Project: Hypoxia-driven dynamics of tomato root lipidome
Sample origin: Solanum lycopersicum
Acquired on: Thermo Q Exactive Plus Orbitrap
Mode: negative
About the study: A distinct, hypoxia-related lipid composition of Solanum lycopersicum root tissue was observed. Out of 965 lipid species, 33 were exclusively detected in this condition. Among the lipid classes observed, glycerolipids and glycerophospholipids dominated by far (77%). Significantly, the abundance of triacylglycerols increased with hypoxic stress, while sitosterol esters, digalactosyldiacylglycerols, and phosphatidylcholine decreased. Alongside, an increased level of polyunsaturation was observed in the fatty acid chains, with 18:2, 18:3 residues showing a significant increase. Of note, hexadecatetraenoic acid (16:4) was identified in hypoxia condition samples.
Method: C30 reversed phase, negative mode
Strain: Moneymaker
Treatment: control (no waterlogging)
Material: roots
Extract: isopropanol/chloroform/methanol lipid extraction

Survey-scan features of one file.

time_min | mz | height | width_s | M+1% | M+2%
14.22 | 158.9897 | 6.2e4 | 3 | - | -
14.24 | 146.9224 | 9.5e4 | 6 | - | -
14.25 | 737.5246 | 7.2e4 | 14 | 20 | -
14.26 | 116.9197 | 2.4e5 | 2 | - | -
14.27 | 731.5331 | 1.8e5 | 12 | - | -
14.29 | 116.9198 | 2.2e5 | 2 | - | -
14.29 | 112.9449 | 1.0e5 | 3 | - | -
14.30 | 145.0494 | 2.0e5 | 70 | - | -
14.30 | 569.3784 | 6.3e4 | 10 | 38 | -
14.31 | 954.6591 | 2.0e5 | 11 | 63 | 22
14.31 | 146.9224 | 9.3e4 | 4 | - | -
14.32 | 100.9321 | 5.1e5 | 3 | - | -
14.32 | 567.3819 | 1.8e5 | 10 | 39 | -
14.33 | 112.9802 | 1.2e5 | 13 | - | -
14.36 | 702.5080 | 4.5e5 | 8 | 38 | 12
14.36 | 773.5337 | 1.3e5 | 10 | 50 | 13
14.36 | 778.5603 | 1.1e5 | 13 | 44 | 15
14.36 | 766.5392 | 8.0e4 | 8 | 47 | 16
14.37 | 113.0231 | 1.9e5 | 6 | - | -
14.37 | 121.0281 | 1.5e5 | 21 | - | -
14.37 | 258.9006 | 8.4e4 | 8 | - | -
14.39 | 146.9222 | 1.1e5 | 5 | - | -
14.40 | 113.9875 | 4.6e5 | 20 | - | -
14.40 | 149.9357 | 2.9e5 | 23 | - | -
14.40 | 113.9248 | 1.7e5 | 29 | - | -
14.40 | 112.9803 | 1.5e5 | 8 | - | -
14.40 | 158.9897 | 9.5e4 | 11 | - | -
14.40 | 129.0544 | 9.0e4 | 207 | - | -
14.42 | 754.5392 | 4.2e5 | 9 | 53 | -
14.42 | 800.5612 | 3.8e5 | 10 | 32 | -
14.42 | 761.5338 | 2.1e5 | 11 | 43 | -
14.42 | 112.9455 | 1.5e5 | 7 | - | -
14.45 | 146.9223 | 1.0e5 | 2 | - | -
14.45 | 112.9804 | 1.5e5 | 8 | - | -
14.46 | 411.3843 | 3.0e5 | 10 | 31 | 5
14.46 | 867.5449 | 1.2e5 | 8 | 52 | 21
14.47 | 112.9463 | 1.1e5 | 5 | - | -
14.47 | 523.3558 | 7.1e4 | 9 | - | -
14.50 | 113.0229 | 1.7e5 | 5 | - | -
14.50 | 146.9223 | 1.0e5 | 3 | - | -
14.52 | 112.9802 | 1.3e5 | 11 | - | -
14.52 | 142.9277 | 1.0e5 | 4 | - | -
14.53 | 842.5915 | 1.9e5 | 12 | 47 | -
14.53 | 146.9225 | 9.7e4 | 7 | - | -
14.53 | 431.3528 | 7.7e4 | 13 | - | -
14.54 | 601.3432 | 2.0e5 | 12 | 41 | 69
14.60 | 219.1749 | 1.4e5 | 3 | - | -
14.61 | 963.6261 | 2.7e5 | 12 | 64 | 24
14.61 | 825.5736 | 2.5e5 | 12 | 46 | 18
14.63 | 112.9460 | 1.4e5 | 3 | - | -
14.66 | 112.9805 | 1.5e5 | 12 | - | -
14.67 | 116.9194 | 4.0e5 | 18 | - | -
14.67 | 863.5654 | 6.4e4 | 7 | 62 | 20
14.68 | 113.9875 | 5.0e5 | 10 | - | -
14.68 | 587.4680 | 3.7e5 | 12 | 41 | 10
14.68 | 113.0229 | 1.9e5 | 8 | - | -
14.68 | 113.9248 | 1.7e5 | 3 | - | -
14.76 | 479.3740 | 8.6e4 | 12 | 37 | -
14.77 | 548.3648 | 4.6e5 | 13 | - | -
14.78 | 142.9278 | 1.9e5 | 14 | - | -
14.79 | 435.3751 | 3.2e5 | 12 | 14 | -
14.79 | 113.9248 | 2.0e5 | 6 | - | -
14.79 | 138.0184 | 1.2e5 | 85 | 9 | -
14.80 | 117.9349 | 3.7e5 | 15 | - | -
14.81 | 112.9799 | 1.8e5 | 4 | - | -
14.81 | 549.3680 | 9.6e4 | 13 | 16 | -
14.82 | 113.9875 | 5.2e5 | 7 | - | -
14.82 | 989.6418 | 1.6e5 | 12 | 52 | 16
14.83 | 112.9447 | 1.5e5 | 6 | - | -
14.84 | 593.3514 | 2.3e5 | 15 | 57 | 11
14.86 | 112.9805 | 1.6e5 | 15 | - | -
14.87 | 113.9248 | 2.6e5 | 5 | - | -
14.87 | 112.9802 | 1.8e5 | 14 | - | -
14.87 | 690.5078 | 9.9e4 | 9 | - | -
14.88 | 812.5446 | 3.8e5 | 11 | 47 | -
14.88 | 113.0229 | 1.8e5 | 5 | - | -
14.88 | 134.9205 | 6.3e4 | 22 | - | -
14.89 | 158.9898 | 9.9e4 | 37 | - | -
14.89 | 218.8773 | 8.5e4 | 22 | - | -
14.90 | 160.9343 | 6.7e4 | 13 | - | -
14.91 | 117.9176 | 1.9e5 | 17 | - | -
14.91 | 131.9143 | 1.3e5 | 22 | - | -
14.91 | 224.8797 | 9.8e4 | 25 | - | -
14.91 | 814.5515 | 6.7e4 | 10 | - | -
14.92 | 189.9203 | 4.9e5 | 25 | - | -
14.92 | 117.9349 | 4.8e5 | 7 | - | -
14.92 | 113.9248 | 3.2e5 | 5 | - | -
14.92 | 142.9277 | 2.8e5 | 11 | - | -
14.92 | 118.9228 | 2.7e5 | 16 | - | -
14.92 | 258.9006 | 2.6e5 | 11 | - | -
14.92 | 134.8933 | 1.6e5 | 12 | - | -
14.92 | 219.8780 | 1.6e5 | 23 | - | -
14.92 | 216.8790 | 1.5e5 | 22 | - | -
14.92 | 130.9277 | 1.3e5 | 14 | - | -
14.92 | 303.8984 | 8.3e4 | 13 | 23 | -
14.92 | 162.8923 | 7.9e4 | 22 | - | -
14.93 | 213.9100 | 1.1e5 | 12 | - | -
14.93 | 199.8503 | 6.1e4 | 9 | - | -
14.93 | 136.8903 | 5.9e4 | 9 | - | -
14.95 | 114.9326 | 1.6e5 | 22 | - | -
